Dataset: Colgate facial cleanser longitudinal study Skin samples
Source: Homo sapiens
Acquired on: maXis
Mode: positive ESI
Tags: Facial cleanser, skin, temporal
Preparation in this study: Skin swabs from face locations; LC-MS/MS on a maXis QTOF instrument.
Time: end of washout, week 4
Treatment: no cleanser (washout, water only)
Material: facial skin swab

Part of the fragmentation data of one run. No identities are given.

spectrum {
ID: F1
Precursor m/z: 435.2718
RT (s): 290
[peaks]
81.033[7]
123.044[9]
125.094[9]
139.103[9]
170.116[7]
175.031[7]
175.106[7]
177.089[9]
184.071[10]
185.115[7]
189.093[7]
198.134[9]
199.141[9]
203.061[6]
238.147[7]
245.210[6]
275.055[6]
279.190[7]
289.182[7]
292.153[7]
304.216[7]
311.178[9]
319.133[7]
347.182[8]
363.168[6]
398.180[8]
433.261[46]
435.274[100]
}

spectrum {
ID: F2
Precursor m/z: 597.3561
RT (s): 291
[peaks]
111.081[6]
125.091[9]
135.074[7]
165.052[6]
186.119[6]
193.122[6]
205.125[6]
208.102[5]
209.166[7]
268.157[6]
294.177[7]
298.076[6]
307.168[7]
308.194[6]
316.291[9]
339.178[9]
367.210[6]
379.228[10]
395.130[7]
409.250[12]
411.272[8]
419.173[6]
442.292[7]
483.244[6]
578.388[6]
595.275[12]
595.351[23]
597.359[100]
}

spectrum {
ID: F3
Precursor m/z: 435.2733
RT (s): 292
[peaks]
95.083[3]
107.083[4]
109.104[4]
118.091[4]
121.039[4]
139.049[19]
139.074[4]
140.054[5]
141.134[6]
147.114[3]
155.011[3]
175.070[4]
183.089[3]
184.106[3]
185.018[4]
185.111[3]
229.156[4]
237.221[5]
255.031[3]
259.135[3]
274.180[5]
283.086[4]
291.173[3]
365.226[3]
384.124[3]
399.246[3]
433.254[33]
435.279[100]
}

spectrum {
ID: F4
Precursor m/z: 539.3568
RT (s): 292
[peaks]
86.096[25]
111.078[25]
125.098[40]
126.102[27]
167.100[26]
171.111[34]
179.092[24]
189.115[42]
207.094[32]
216.132[39]
223.097[33]
227.117[32]
228.132[33]
235.125[26]
245.144[24]
255.164[25]
265.136[27]
277.220[49]
308.196[25]
329.283[24]
335.232[34]
409.108[31]
470.335[28]
485.318[34]
521.350[26]
524.379[29]
537.298[51]
537.342[100]
}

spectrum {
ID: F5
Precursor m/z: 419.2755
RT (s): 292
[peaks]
110.072[27]
125.099[24]
139.055[23]
153.096[22]
162.094[25]
171.106[30]
181.123[19]
191.107[20]
191.148[27]
217.065[18]
217.158[20]
227.129[16]
229.152[23]
235.010[24]
245.129[33]
251.095[18]
259.166[16]
264.168[18]
275.058[18]
326.231[17]
341.140[24]
343.229[18]
359.226[20]
399.234[45]
400.243[37]
416.331[19]
417.262[63]
419.273[100]
}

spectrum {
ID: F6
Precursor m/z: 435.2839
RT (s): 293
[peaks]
109.066[5]
136.008[4]
139.048[7]
140.055[4]
189.052[5]
189.125[4]
218.095[6]
225.108[6]
226.052[4]
233.117[7]
259.100[4]
264.123[4]
279.247[6]
282.126[6]
283.044[4]
291.159[4]
333.207[4]
365.204[4]
383.247[4]
387.254[4]
392.246[4]
402.188[4]
403.094[5]
417.277[4]
433.142[11]
433.259[35]
433.312[5]
435.284[100]
}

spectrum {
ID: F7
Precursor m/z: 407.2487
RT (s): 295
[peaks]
111.045[6]
121.039[22]
123.079[5]
125.062[5]
127.077[6]
135.090[10]
136.128[7]
139.056[18]
148.063[7]
170.082[5]
183.091[5]
195.135[5]
205.182[5]
227.039[5]
233.068[4]
233.187[7]
234.089[5]
249.108[7]
265.144[6]
345.238[6]
348.179[5]
355.218[5]
389.241[35]
390.243[7]
393.266[5]
405.214[14]
405.266[7]
407.252[100]
}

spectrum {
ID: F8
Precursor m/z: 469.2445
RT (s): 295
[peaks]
107.087[7]
110.100[9]
123.082[9]
142.046[8]
143.084[10]
157.085[8]
165.049[8]
165.122[7]
211.091[8]
213.085[8]
225.105[9]
228.054[8]
233.111[8]
245.182[10]
247.123[7]
267.123[14]
267.165[7]
282.144[9]
295.071[9]
295.200[10]
303.088[9]
313.216[10]
437.283[9]
449.295[7]
453.283[7]
467.248[24]
467.290[17]
469.243[100]
}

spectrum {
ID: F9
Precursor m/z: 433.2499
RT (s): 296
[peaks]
95.050[73]
136.064[46]
139.049[43]
171.107[52]
173.124[48]
178.069[57]
182.076[46]
190.091[43]
196.111[53]
207.142[99]
209.123[67]
223.135[37]
240.180[40]
261.094[54]
274.153[37]
287.101[50]
293.132[43]
315.119[43]
316.168[39]
319.183[71]
330.175[44]
341.237[47]
349.197[47]
375.182[37]
375.215[50]
384.215[53]
431.233[69]
431.258[100]
}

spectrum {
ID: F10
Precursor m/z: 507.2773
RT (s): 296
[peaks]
131.067[16]
132.102[22]
139.076[18]
149.093[17]
163.112[20]
165.087[22]
189.162[16]
234.149[17]
235.092[17]
239.159[17]
250.117[19]
266.150[16]
293.206[29]
307.139[26]
317.152[17]
346.207[16]
349.198[17]
370.177[15]
386.315[17]
489.307[16]
491.322[27]
504.301[36]
504.333[25]
505.216[19]
505.280[99]
505.302[100]
505.347[38]
507.284[67]
}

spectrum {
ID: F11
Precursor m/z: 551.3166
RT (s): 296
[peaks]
95.085[36]
161.103[37]
173.092[35]
183.116[37]
191.106[35]
225.130[37]
249.148[56]
252.111[40]
263.194[38]
265.154[36]
273.188[67]
275.117[42]
305.139[64]
307.164[49]
333.164[36]
335.180[48]
339.149[42]
351.221[87]
382.172[39]
416.281[36]
454.947[35]
510.005[36]
531.289[49]
548.320[41]
548.355[55]
549.306[100]
549.354[92]
549.379[90]
}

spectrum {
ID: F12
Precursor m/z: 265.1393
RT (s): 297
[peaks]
105.067[8]
137.080[5]
149.051[6]
182.118[7]
210.111[10]
211.071[8]
223.087[2]
239.137[8]
261.063[6]
265.139[100]
}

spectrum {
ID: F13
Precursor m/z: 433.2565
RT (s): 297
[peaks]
107.085[7]
122.073[6]
123.078[8]
148.063[6]
175.070[8]
183.107[8]
188.093[6]
193.050[6]
205.195[8]
207.139[7]
212.111[7]
216.160[9]
249.155[9]
269.101[8]
275.165[8]
277.133[12]
313.217[7]
325.201[7]
346.200[9]
379.273[6]
389.166[8]
393.246[8]
397.210[8]
415.277[6]
416.258[6]
431.245[15]
431.275[22]
433.255[100]
}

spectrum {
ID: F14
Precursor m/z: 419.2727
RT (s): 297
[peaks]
83.082[25]
99.041[24]
138.065[38]
173.051[29]
179.140[34]
181.124[25]
183.099[25]
187.099[29]
199.035[25]
209.118[28]
222.145[38]
223.166[33]
233.117[42]
237.107[27]
259.096[24]
269.208[33]
301.174[25]
302.177[37]
355.260[25]
363.224[26]
399.216[31]
399.251[32]
399.282[42]
401.263[66]
405.143[24]
417.222[75]
417.258[100]
417.302[27]
}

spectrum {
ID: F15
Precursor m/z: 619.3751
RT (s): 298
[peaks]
114.078[27]
166.131[26]
177.055[47]
184.073[31]
187.078[26]
198.141[30]
232.142[29]
246.918[31]
250.925[27]
275.152[31]
294.171[28]
303.098[32]
319.192[31]
349.971[35]
351.970[30]
391.975[28]
393.235[31]
404.217[30]
477.989[65]
503.306[31]
505.309[29]
540.005[100]
558.014[31]
559.027[36]
601.350[32]
602.367[36]
616.340[27]
617.358[96]
}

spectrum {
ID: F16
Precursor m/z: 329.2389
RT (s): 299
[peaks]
85.067[3]
98.985[7]
101.070[4]
111.079[4]
153.047[3]
157.121[4]
161.136[5]
163.109[3]
175.988[3]
183.179[3]
189.058[4]
197.114[7]
206.168[3]
233.199[3]
255.121[3]
261.068[4]
263.199[3]
294.217[4]
307.212[4]
312.219[5]
313.225[4]
327.193[100]
}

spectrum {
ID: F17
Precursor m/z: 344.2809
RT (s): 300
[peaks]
85.021[63]
97.093[27]
98.107[32]
119.088[16]
125.087[35]
139.081[33]
144.106[30]
156.097[32]
163.079[57]
167.106[23]
170.149[26]
188.021[28]
189.081[38]
189.180[27]
227.189[21]
227.223[31]
229.091[27]
240.234[100]
241.246[28]
254.168[22]
261.055[20]
285.200[41]
289.170[21]
297.185[24]
310.298[20]
327.210[19]
327.248[29]
329.158[24]
}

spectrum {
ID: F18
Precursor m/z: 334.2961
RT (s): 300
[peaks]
97.098[12]
123.069[6]
135.111[10]
148.994[6]
149.059[8]
153.130[15]
171.102[8]
177.036[10]
177.131[6]
178.029[8]
180.099[6]
181.121[10]
184.081[6]
198.142[6]
223.089[8]
235.107[7]
251.254[7]
253.178[6]
259.151[6]
259.170[10]
287.220[9]
288.228[7]
305.135[7]
316.281[13]
317.301[6]
318.216[7]
332.371[7]
334.299[100]
}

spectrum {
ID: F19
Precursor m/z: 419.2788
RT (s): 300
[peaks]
97.022[9]
130.164[10]
151.106[9]
153.091[8]
167.080[11]
183.097[8]
189.104[8]
191.067[16]
205.083[8]
206.075[9]
219.110[8]
229.135[9]
239.079[8]
275.154[8]
277.113[8]
277.215[8]
305.136[9]
305.213[8]
306.186[8]
359.192[8]
366.252[17]
376.255[9]
377.245[9]
401.280[15]
402.277[9]
417.236[26]
417.265[21]
419.283[100]
}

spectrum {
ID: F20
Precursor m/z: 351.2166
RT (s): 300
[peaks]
147.116[49]
148.071[40]
163.034[42]
163.074[31]
199.129[29]
203.103[34]
209.147[39]
215.182[40]
217.082[30]
217.164[32]
230.150[27]
234.159[43]
235.129[25]
235.213[33]
237.128[39]
249.228[48]
277.088[27]
287.205[100]
288.212[44]
291.179[27]
293.167[31]
295.177[33]
296.065[25]
303.173[43]
329.162[29]
331.230[27]
333.210[44]
349.216[41]
}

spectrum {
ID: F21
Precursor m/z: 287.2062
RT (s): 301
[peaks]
100.081[39]
115.072[39]
127.081[31]
179.142[46]
183.139[55]
201.050[100]
205.195[31]
211.156[51]
217.129[55]
223.136[34]
239.107[22]
240.236[78]
241.240[73]
245.138[28]
249.192[45]
268.222[66]
268.264[30]
270.201[29]
271.227[36]
285.109[30]
285.197[36]
285.284[41]
}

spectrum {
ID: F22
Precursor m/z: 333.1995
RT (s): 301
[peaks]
113.063[49]
125.099[55]
132.076[51]
149.061[54]
161.096[48]
185.118[48]
187.111[46]
205.082[46]
217.124[100]
218.123[45]
250.248[52]
252.208[47]
255.181[66]
261.154[58]
261.181[45]
262.253[66]
268.277[64]
280.256[50]
282.255[57]
293.213[81]
298.262[71]
311.149[54]
314.311[57]
316.288[94]
317.279[63]
331.175[53]
331.198[81]
331.224[61]
}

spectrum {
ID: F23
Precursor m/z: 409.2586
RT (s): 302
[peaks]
109.105[17]
121.041[25]
123.081[12]
124.076[14]
125.098[14]
156.080[15]
161.093[13]
165.077[14]
177.128[14]
193.119[11]
205.159[11]
207.067[13]
214.132[15]
223.135[11]
227.055[14]
265.157[13]
269.144[13]
305.251[12]
333.211[12]
334.204[15]
336.294[19]
341.232[11]
363.196[15]
390.251[15]
391.254[17]
407.128[12]
407.250[100]
409.261[74]
}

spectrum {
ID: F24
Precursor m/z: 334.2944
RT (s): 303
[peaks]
120.057[34]
129.088[55]
135.078[66]
143.075[40]
147.077[43]
149.058[36]
167.102[33]
189.168[37]
193.200[35]
217.162[37]
234.123[50]
235.158[34]
237.116[35]
242.239[34]
250.261[44]
251.254[40]
262.120[50]
275.163[74]
276.126[38]
278.094[40]
289.132[41]
294.222[33]
300.194[35]
312.083[36]
315.207[44]
316.227[35]
316.272[100]
317.289[33]
}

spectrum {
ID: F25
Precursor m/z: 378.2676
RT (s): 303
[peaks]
83.014[100]
97.097[60]
100.019[45]
127.075[42]
136.084[49]
156.070[50]
185.129[41]
189.111[89]
197.128[63]
207.124[52]
217.157[50]
221.161[89]
233.169[64]
240.159[50]
257.049[50]
269.045[62]
293.175[42]
304.270[52]
311.083[53]
318.005[64]
325.255[41]
333.137[63]
359.198[62]
359.239[64]
362.237[68]
362.283[48]
376.150[60]
376.231[63]
}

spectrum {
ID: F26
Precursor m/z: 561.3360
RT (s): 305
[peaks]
95.085[19]
105.069[10]
177.049[15]
189.128[9]
195.103[13]
197.072[9]
202.135[8]
203.138[18]
221.144[8]
228.163[8]
231.141[8]
233.128[14]
243.166[8]
245.134[9]
278.164[9]
341.200[10]
479.317[9]
484.383[9]
487.260[10]
509.312[8]
526.299[10]
545.343[13]
545.391[14]
546.373[9]
558.329[12]
559.270[15]
559.321[37]
561.332[100]
}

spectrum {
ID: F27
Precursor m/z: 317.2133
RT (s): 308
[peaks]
95.084[29]
97.060[19]
106.048[14]
111.078[26]
149.053[18]
158.107[23]
171.114[25]
194.046[20]
195.146[23]
197.151[22]
240.196[14]
245.226[20]
263.235[34]
264.234[24]
271.163[24]
271.209[12]
279.235[30]
280.106[13]
280.262[7]
281.272[19]
282.192[13]
285.225[10]
289.093[13]
299.208[100]
300.201[25]
315.182[29]
}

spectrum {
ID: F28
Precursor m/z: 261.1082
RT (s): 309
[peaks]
111.061[12]
166.131[24]
177.122[26]
187.146[12]
201.179[20]
202.103[23]
204.144[16]
227.170[9]
236.985[13]
259.151[13]
261.106[100]
}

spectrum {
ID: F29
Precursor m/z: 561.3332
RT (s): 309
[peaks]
75.038[15]
97.066[13]
109.101[16]
123.041[15]
123.078[35]
133.078[15]
143.104[17]
167.107[20]
171.104[14]
199.075[15]
203.093[15]
203.118[14]
206.133[16]
237.090[14]
275.210[14]
277.141[16]
335.188[17]
339.154[16]
340.200[14]
360.229[15]
377.230[17]
421.249[24]
445.252[29]
447.263[28]
452.206[16]
463.277[24]
559.328[64]
561.333[100]
}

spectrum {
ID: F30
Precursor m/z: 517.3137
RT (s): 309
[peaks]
95.084[12]
101.059[12]
105.068[11]
129.085[27]
150.099[23]
174.050[12]
180.115[13]
183.103[13]
189.122[12]
193.110[16]
241.174[12]
275.165[13]
280.132[12]
293.077[12]
294.275[13]
317.177[14]
350.148[12]
355.213[13]
375.216[14]
385.272[12]
419.238[14]
446.227[13]
460.275[14]
491.321[14]
496.314[16]
515.246[22]
515.298[53]
517.315[100]
}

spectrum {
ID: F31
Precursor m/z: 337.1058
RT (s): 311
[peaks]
81.069[6]
107.083[5]
149.097[9]
149.132[8]
156.071[6]
165.093[6]
171.086[5]
175.153[5]
187.144[6]
197.151[7]
208.124[6]
209.075[5]
212.100[7]
220.141[7]
236.135[5]
237.184[5]
247.204[4]
277.174[5]
279.198[6]
291.179[5]
299.200[4]
303.235[4]
319.179[4]
319.221[7]
320.161[4]
321.204[5]
335.219[75]
337.108[100]
}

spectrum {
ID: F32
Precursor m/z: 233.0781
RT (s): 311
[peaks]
90.097[4]
91.055[13]
109.099[13]
156.989[12]
161.136[13]
168.029[14]
217.130[9]
230.244[9]
233.080[100]
}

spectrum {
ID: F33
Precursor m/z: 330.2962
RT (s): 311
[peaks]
93.073[6]
99.082[10]
109.098[7]
111.119[4]
129.093[4]
149.055[7]
195.134[6]
201.145[5]
203.130[5]
209.162[5]
211.203[14]
221.199[4]
240.235[4]
249.249[5]
264.265[23]
273.145[8]
277.250[5]
279.263[4]
292.266[6]
293.206[6]
293.258[8]
294.278[100]
295.245[7]
295.279[23]
311.227[5]
312.290[42]
313.290[13]
330.296[68]
}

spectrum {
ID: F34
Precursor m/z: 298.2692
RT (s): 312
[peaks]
91.062[6]
95.086[6]
105.069[5]
107.085[5]
109.103[5]
121.100[7]
123.115[4]
125.100[4]
133.104[4]
135.119[4]
160.120[4]
165.159[4]
173.141[4]
188.177[3]
207.177[3]
215.044[5]
219.217[4]
250.238[5]
250.259[14]
257.217[4]
259.130[3]
261.217[6]
262.267[9]
263.241[4]
279.232[7]
280.266[100]
281.268[18]
284.004[3]
}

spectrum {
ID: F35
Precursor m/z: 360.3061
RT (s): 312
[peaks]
104.070[11]
115.041[5]
119.083[5]
125.088[4]
163.078[3]
169.124[7]
178.119[4]
191.118[5]
203.085[4]
209.189[3]
212.203[3]
213.153[4]
235.209[5]
264.124[3]
285.116[5]
295.291[8]
299.234[3]
305.148[4]
305.210[4]
307.245[4]
324.288[9]
325.190[4]
342.304[8]
344.239[3]
348.222[4]
358.110[4]
358.304[24]
360.309[100]
}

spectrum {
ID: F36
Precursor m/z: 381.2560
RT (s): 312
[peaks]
97.063[57]
99.045[32]
111.112[40]
138.099[62]
157.094[39]
161.134[55]
164.084[37]
193.113[46]
194.117[54]
206.126[41]
213.159[48]
219.130[60]
223.085[55]
223.123[40]
224.212[44]
241.045[38]
256.017[38]
274.182[49]
275.200[52]
279.217[44]
283.137[45]
291.120[43]
327.240[36]
343.232[43]
345.252[50]
361.286[60]
363.257[43]
379.234[100]
}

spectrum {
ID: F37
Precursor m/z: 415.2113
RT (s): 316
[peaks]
79.056[25]
107.090[17]
119.086[100]
120.086[24]
135.079[71]
137.094[15]
165.127[19]
173.082[22]
186.121[21]
213.157[15]
242.198[15]
242.288[16]
257.015[16]
269.130[15]
281.162[21]
281.234[20]
285.187[15]
295.112[19]
304.240[17]
307.258[17]
309.180[17]
327.153[16]
329.186[22]
372.146[19]
398.234[19]
399.324[18]
413.232[26]
415.217[51]
}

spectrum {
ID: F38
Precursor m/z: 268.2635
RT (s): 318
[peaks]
93.064[83]
109.096[25]
131.088[82]
139.106[56]
167.098[28]
167.173[42]
169.081[69]
178.099[66]
178.161[80]
181.161[55]
185.146[86]
187.154[63]
198.083[59]
207.218[58]
209.116[65]
209.185[32]
209.204[73]
211.073[100]
223.138[61]
228.191[89]
239.211[46]
251.203[59]
251.264[62]
252.097[77]
}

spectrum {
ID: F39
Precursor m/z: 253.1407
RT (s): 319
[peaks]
97.987[81]
131.090[76]
143.107[100]
235.200[57]
237.181[71]
}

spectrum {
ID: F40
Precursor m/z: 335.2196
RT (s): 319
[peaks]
109.096[3]
125.101[4]
139.103[6]
147.068[4]
153.090[4]
163.113[4]
173.020[4]
194.082[7]
205.174[4]
207.050[4]
207.100[4]
207.143[9]
217.173[7]
235.110[4]
260.175[6]
295.148[5]
302.373[2]
315.161[4]
317.201[7]
318.244[4]
319.202[8]
335.225[100]
}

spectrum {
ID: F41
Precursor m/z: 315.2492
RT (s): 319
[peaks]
95.089[47]
96.087[45]
105.038[29]
106.050[100]
109.100[21]
149.061[63]
150.067[33]
161.124[22]
164.078[17]
185.113[16]
186.110[23]
187.152[17]
189.070[24]
189.181[15]
197.142[17]
209.092[22]
211.188[24]
232.217[14]
237.129[19]
241.208[16]
245.206[16]
265.260[27]
277.225[23]
279.224[64]
297.177[14]
297.252[38]
298.244[16]
313.131[15]
}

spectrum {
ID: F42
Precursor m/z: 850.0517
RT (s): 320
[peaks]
147.116[4]
194.944[4]
208.109[4]
232.935[4]
267.944[4]
298.177[5]
311.122[4]
313.105[4]
317.212[5]
319.152[4]
339.146[4]
339.941[4]
431.954[5]
451.961[7]
471.944[5]
523.967[4]
543.936[7]
543.983[5]
564.973[3]
635.995[5]
655.992[6]
675.984[15]
808.008[100]
809.014[14]
809.997[5]
810.037[5]
847.185[4]
850.055[34]
}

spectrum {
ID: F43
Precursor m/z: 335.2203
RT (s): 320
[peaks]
109.102[3]
145.087[5]
167.107[5]
177.153[5]
189.093[4]
195.097[4]
211.127[6]
213.109[4]
217.149[5]
219.175[3]
227.178[5]
235.130[6]
236.253[4]
258.023[4]
277.111[5]
291.226[3]
294.232[2]
299.153[4]
300.203[5]
302.181[3]
307.155[4]
315.186[3]
316.194[6]
317.247[4]
319.112[3]
333.149[3]
333.197[3]
335.217[100]
}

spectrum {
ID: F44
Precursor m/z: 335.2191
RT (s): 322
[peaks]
107.090[7]
187.108[1]
193.128[4]
219.097[4]
226.092[3]
229.123[4]
239.125[5]
245.190[3]
248.182[2]
263.115[4]
276.233[4]
281.188[4]
290.173[7]
297.127[3]
317.253[3]
318.205[3]
319.226[2]
333.168[3]
333.287[4]
335.218[100]
}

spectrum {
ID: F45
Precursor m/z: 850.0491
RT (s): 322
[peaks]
222.119[4]
225.097[5]
227.927[7]
229.154[5]
246.925[8]
251.184[6]
255.984[5]
272.192[4]
272.904[4]
299.928[11]
319.934[6]
324.929[7]
337.106[6]
338.289[4]
349.982[6]
391.924[5]
447.278[5]
461.992[4]
574.012[7]
583.974[5]
655.987[4]
675.990[13]
808.001[100]
808.998[28]
835.472[4]
846.556[6]
847.493[7]
850.049[46]
}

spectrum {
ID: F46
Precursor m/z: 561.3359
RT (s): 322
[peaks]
137.095[15]
153.131[12]
156.059[20]
193.083[20]
194.173[15]
197.131[15]
201.146[15]
217.122[14]
246.145[13]
251.120[14]
259.165[13]
268.195[13]
276.131[12]
277.212[13]
291.159[13]
299.255[46]
319.234[18]
335.080[18]
337.193[17]
345.207[22]
351.210[19]
388.221[13]
413.252[13]
445.252[14]
546.364[13]
559.290[19]
559.324[44]
561.339[100]
}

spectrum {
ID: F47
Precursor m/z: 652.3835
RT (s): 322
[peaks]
98.055[27]
145.102[26]
147.119[27]
149.134[24]
164.103[32]
245.158[24]
259.165[30]
311.158[24]
337.100[72]
337.197[26]
337.229[34]
339.242[25]
340.208[27]
341.210[100]
342.211[24]
359.150[25]
365.222[30]
369.237[26]
387.201[27]
407.232[32]
408.217[24]
439.094[27]
467.373[28]
509.329[27]
593.285[24]
649.354[53]
650.342[34]
650.428[29]
}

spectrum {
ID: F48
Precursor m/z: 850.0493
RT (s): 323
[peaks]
101.067[10]
108.090[8]
175.978[12]
191.064[8]
211.097[9]
227.930[11]
233.094[7]
233.155[7]
261.960[8]
313.178[7]
381.277[8]
420.200[10]
435.228[8]
451.948[7]
463.286[8]
533.160[8]
539.277[7]
543.965[9]
612.347[9]
675.970[26]
676.013[7]
676.993[13]
807.996[100]
809.008[28]
809.994[7]
848.404[7]
848.494[7]
850.054[51]
}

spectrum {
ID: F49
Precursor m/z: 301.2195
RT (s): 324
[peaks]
106.048[8]
109.101[11]
113.057[12]
118.976[9]
167.102[8]
185.152[10]
186.047[9]
189.094[6]
229.141[8]
249.171[8]
253.239[5]
264.260[7]
265.134[8]
265.250[11]
267.195[9]
273.115[5]
275.219[7]
282.260[10]
283.204[8]
283.261[8]
283.288[15]
283.344[4]
284.224[8]
298.334[4]
299.195[7]
299.229[10]
299.301[5]
301.220[100]
}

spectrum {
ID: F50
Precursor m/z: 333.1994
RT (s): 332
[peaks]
109.095[10]
149.058[31]
150.061[11]
154.174[14]
175.089[9]
193.122[10]
199.121[10]
209.115[13]
213.187[9]
223.198[9]
225.043[9]
233.161[7]
236.206[14]
247.144[10]
267.226[8]
271.090[10]
271.208[8]
275.190[7]
284.173[7]
299.233[7]
305.198[8]
309.225[8]
315.153[6]
315.196[17]
317.165[6]
330.195[6]
331.193[27]
333.196[100]
}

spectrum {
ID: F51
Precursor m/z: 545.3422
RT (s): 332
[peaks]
125.088[18]
175.107[18]
190.113[34]
193.116[20]
195.135[19]
227.161[18]
228.135[22]
251.128[29]
261.105[21]
275.122[21]
275.160[18]
290.077[21]
293.203[21]
317.109[20]
327.249[24]
337.093[26]
337.211[18]
347.190[18]
357.205[27]
428.250[22]
445.289[30]
446.260[21]
469.346[23]
489.317[20]
509.291[19]
526.000[21]
527.334[24]
543.323[100]
}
